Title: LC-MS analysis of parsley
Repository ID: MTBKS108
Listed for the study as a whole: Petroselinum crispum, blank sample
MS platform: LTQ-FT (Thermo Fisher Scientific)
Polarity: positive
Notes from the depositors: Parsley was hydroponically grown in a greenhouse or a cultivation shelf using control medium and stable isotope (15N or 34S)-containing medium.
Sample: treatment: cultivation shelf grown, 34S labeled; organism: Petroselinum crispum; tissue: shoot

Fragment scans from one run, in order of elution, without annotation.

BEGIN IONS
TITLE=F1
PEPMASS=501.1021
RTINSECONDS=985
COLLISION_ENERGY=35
203.048 2
219.039 7
246.825 2
279.243 2
293.085 46
307.092 6
308.176 3
309.017 6
320.978 2
339.198 4
365.164 3
366.938 100
388.950 2
433.923 2
441.065 2
482.921 7
END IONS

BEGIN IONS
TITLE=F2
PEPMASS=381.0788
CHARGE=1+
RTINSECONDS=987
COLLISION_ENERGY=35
130.075 3
200.965 24
219.022 26
247.052 5
275.136 4
276.704 3
290.769 8
319.008 20
336.124 7
336.967 6
345.097 14
362.951 100
END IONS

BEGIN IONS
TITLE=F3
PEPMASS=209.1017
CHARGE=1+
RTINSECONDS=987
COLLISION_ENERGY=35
144.991 7
162.883 100
167.030 2
167.980 12
173.041 11
177.092 8
181.033 5
191.016 22
192.884 5
END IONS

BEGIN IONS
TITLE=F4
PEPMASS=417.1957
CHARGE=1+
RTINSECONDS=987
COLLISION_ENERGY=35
163.062 6
169.209 17
209.170 18
231.096 15
233.282 12
282.055 4
283.115 12
319.072 10
326.851 8
329.118 16
334.153 7
335.976 5
345.340 7
352.362 13
355.356 13
370.894 34
373.392 18
375.303 16
376.018 9
381.058 16
394.447 22
396.760 8
399.180 100
402.311 19
END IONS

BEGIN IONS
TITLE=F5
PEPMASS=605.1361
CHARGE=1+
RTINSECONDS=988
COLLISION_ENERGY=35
397.054 100
471.226 4
END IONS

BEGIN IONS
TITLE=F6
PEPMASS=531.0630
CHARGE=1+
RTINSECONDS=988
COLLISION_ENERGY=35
277.012 8
307.008 7
336.812 4
369.044 6
397.042 100
END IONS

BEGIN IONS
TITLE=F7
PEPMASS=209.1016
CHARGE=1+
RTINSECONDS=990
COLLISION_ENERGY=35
144.947 7
162.997 100
167.040 3
168.011 15
173.029 9
177.087 7
181.001 4
191.048 22
193.066 5
199.959 3
END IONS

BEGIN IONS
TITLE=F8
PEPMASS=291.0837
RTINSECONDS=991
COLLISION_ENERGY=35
192.796 3
201.094 3
209.157 3
216.983 3
219.067 2
229.084 14
230.948 4
244.171 7
245.170 10
249.052 4
255.056 10
272.963 100
END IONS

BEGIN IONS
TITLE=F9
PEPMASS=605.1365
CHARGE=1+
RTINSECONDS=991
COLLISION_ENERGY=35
396.448 3
397.151 100
443.000 2
471.146 6
END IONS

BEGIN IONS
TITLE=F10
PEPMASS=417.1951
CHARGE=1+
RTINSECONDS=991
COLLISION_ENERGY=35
163.076 6
169.038 13
202.076 5
210.052 6
228.866 5
231.184 9
243.780 5
254.774 20
283.030 14
287.005 8
291.046 10
297.187 24
301.033 14
318.996 6
329.228 7
329.906 6
345.339 28
355.123 82
356.846 14
359.427 7
369.938 15
371.290 11
373.811 6
394.906 10
399.182 100
400.061 20
401.317 14
402.389 8
END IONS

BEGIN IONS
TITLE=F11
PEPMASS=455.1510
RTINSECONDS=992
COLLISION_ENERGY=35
307.027 3
321.063 5
349.147 12
350.932 3
393.090 9
409.016 2
419.009 9
437.084 100
END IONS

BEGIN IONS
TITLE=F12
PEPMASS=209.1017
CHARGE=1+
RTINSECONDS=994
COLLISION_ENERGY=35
144.982 9
149.080 2
162.951 100
165.166 2
167.027 3
167.969 13
173.006 5
177.065 4
181.173 6
191.057 28
193.030 3
END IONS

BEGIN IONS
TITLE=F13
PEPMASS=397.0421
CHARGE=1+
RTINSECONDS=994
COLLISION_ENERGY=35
217.032 4
235.076 3
248.979 49
260.979 49
263.030 57
272.976 11
277.036 2
278.974 4
280.926 46
289.008 9
290.993 2
306.873 100
309.064 10
323.026 2
333.009 5
335.058 62
351.135 50
360.748 6
378.981 78
END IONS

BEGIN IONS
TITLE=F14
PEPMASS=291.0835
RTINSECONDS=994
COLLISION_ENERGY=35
187.091 3
188.850 2
201.043 3
201.796 2
215.117 3
228.971 31
230.982 2
244.225 9
245.046 7
247.021 4
255.004 7
273.032 100
281.705 3
END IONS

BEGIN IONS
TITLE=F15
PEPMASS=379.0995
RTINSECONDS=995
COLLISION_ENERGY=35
179.849 9
180.937 58
182.147 12
186.904 7
199.020 8
234.119 10
244.115 6
247.216 8
259.066 6
263.112 12
272.934 13
276.863 10
280.013 10
289.020 13
291.166 6
303.064 5
305.212 13
306.955 18
313.105 6
313.709 5
317.082 25
319.073 32
331.013 7
332.894 46
337.268 7
346.807 9
351.018 10
360.946 100
END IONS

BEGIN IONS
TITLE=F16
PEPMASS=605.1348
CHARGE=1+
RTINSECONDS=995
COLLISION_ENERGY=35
397.075 100
471.304 3
END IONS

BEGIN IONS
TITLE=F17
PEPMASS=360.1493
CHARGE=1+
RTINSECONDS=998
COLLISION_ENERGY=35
127.012 3
144.957 2
162.940 5
180.032 8
198.015 5
258.826 5
289.020 14
306.811 13
324.039 16
324.946 100
342.153 28
342.997 44
END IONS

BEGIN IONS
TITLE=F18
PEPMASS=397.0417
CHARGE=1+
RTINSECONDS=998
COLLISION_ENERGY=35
216.981 4
234.149 2
235.025 2
245.002 2
249.053 44
260.993 47
263.036 57
273.008 12
277.051 2
278.855 3
281.037 40
289.096 7
290.967 3
306.904 100
309.041 10
314.976 2
332.988 4
335.046 60
337.048 2
351.031 48
360.432 2
361.073 6
378.466 7
379.111 68
END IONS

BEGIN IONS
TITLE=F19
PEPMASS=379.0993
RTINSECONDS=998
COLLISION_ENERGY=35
181.014 64
182.008 32
216.156 28
234.769 32
242.864 13
245.020 11
246.977 7
249.088 7
253.000 7
261.038 11
263.150 10
274.739 19
280.878 23
289.000 18
290.991 12
293.068 7
300.963 8
303.091 11
313.205 10
314.709 18
316.975 31
319.254 27
331.166 8
333.155 39
343.068 7
347.006 11
361.217 100
369.089 8
END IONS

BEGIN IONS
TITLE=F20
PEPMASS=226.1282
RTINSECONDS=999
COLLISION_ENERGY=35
162.915 14
180.066 6
190.858 5
208.909 100
210.065 2
END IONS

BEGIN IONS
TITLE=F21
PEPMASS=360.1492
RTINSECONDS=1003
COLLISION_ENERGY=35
127.057 5
144.892 4
162.975 5
179.955 6
180.914 2
198.009 7
258.788 5
271.034 3
276.196 4
276.864 3
288.967 22
305.780 5
306.839 13
315.967 6
324.232 34
324.957 100
341.193 6
342.396 46
343.083 59
END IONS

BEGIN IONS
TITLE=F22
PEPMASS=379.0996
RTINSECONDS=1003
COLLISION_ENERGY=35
129.987 9
143.846 14
170.001 8
181.062 92
182.097 17
198.144 10
198.992 6
231.057 46
243.113 14
245.077 28
246.952 9
255.045 15
258.907 10
273.149 25
274.246 8
274.989 19
277.036 10
289.170 8
290.971 19
317.036 30
323.337 7
332.945 35
334.858 9
337.338 7
343.207 11
350.893 7
360.103 24
361.044 100
END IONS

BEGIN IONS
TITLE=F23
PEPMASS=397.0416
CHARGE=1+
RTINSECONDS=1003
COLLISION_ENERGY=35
198.898 2
217.014 3
234.201 2
235.036 2
249.006 48
260.907 40
263.043 62
272.946 10
277.056 2
278.892 3
280.239 3
280.926 35
288.991 9
290.886 3
306.858 100
308.336 4
309.030 7
315.027 3
322.890 2
333.103 4
335.174 52
336.958 2
351.042 48
353.167 3
360.800 8
378.357 7
378.997 77
END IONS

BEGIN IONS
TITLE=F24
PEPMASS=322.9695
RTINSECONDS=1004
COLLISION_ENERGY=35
188.917 3
206.994 3
232.994 33
249.019 3
260.937 100
263.018 3
276.959 36
278.041 2
279.047 11
286.914 30
305.054 86
END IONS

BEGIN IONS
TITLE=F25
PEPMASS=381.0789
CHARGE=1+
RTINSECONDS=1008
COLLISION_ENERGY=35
200.959 39
219.080 27
247.116 10
248.911 2
264.837 6
274.925 7
277.050 3
290.995 11
319.083 28
320.981 3
335.005 3
335.996 18
337.030 16
345.107 16
363.049 100
END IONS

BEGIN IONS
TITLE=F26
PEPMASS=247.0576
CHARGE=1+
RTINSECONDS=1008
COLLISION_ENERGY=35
86.063 6
143.994 6
169.125 3
170.830 2
171.994 11
173.157 3
174.906 4
187.125 5
200.974 35
203.041 2
203.821 3
204.868 2
206.190 2
218.887 2
229.017 100
232.091 24
END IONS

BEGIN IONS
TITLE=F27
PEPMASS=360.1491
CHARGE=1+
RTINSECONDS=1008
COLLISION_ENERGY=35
127.058 6
145.022 4
163.112 3
179.967 8
198.052 8
258.719 5
272.128 4
289.055 16
292.754 3
306.880 20
324.017 14
324.917 100
342.746 65
END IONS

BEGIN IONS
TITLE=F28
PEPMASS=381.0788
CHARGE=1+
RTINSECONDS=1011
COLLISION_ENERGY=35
201.082 26
219.059 25
247.173 5
264.823 4
275.081 3
277.189 2
290.918 9
318.996 22
320.945 3
336.140 13
337.106 9
345.021 20
361.871 3
363.070 100
END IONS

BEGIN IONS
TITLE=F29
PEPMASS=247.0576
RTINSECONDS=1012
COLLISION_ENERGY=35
85.960 3
121.062 2
155.090 4
156.931 3
172.024 7
172.829 6
184.942 4
186.992 4
196.201 3
200.944 40
203.064 4
205.202 4
205.926 4
211.046 7
219.154 2
228.055 13
229.091 100
232.066 18
END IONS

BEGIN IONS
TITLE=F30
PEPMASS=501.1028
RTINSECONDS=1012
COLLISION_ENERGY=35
219.047 2
237.006 3
241.113 2
247.231 6
293.106 54
307.142 8
321.141 3
325.068 6
339.308 6
348.982 5
365.245 4
366.328 10
367.178 100
369.254 3
395.010 4
440.244 2
451.470 4
454.942 3
483.429 5
END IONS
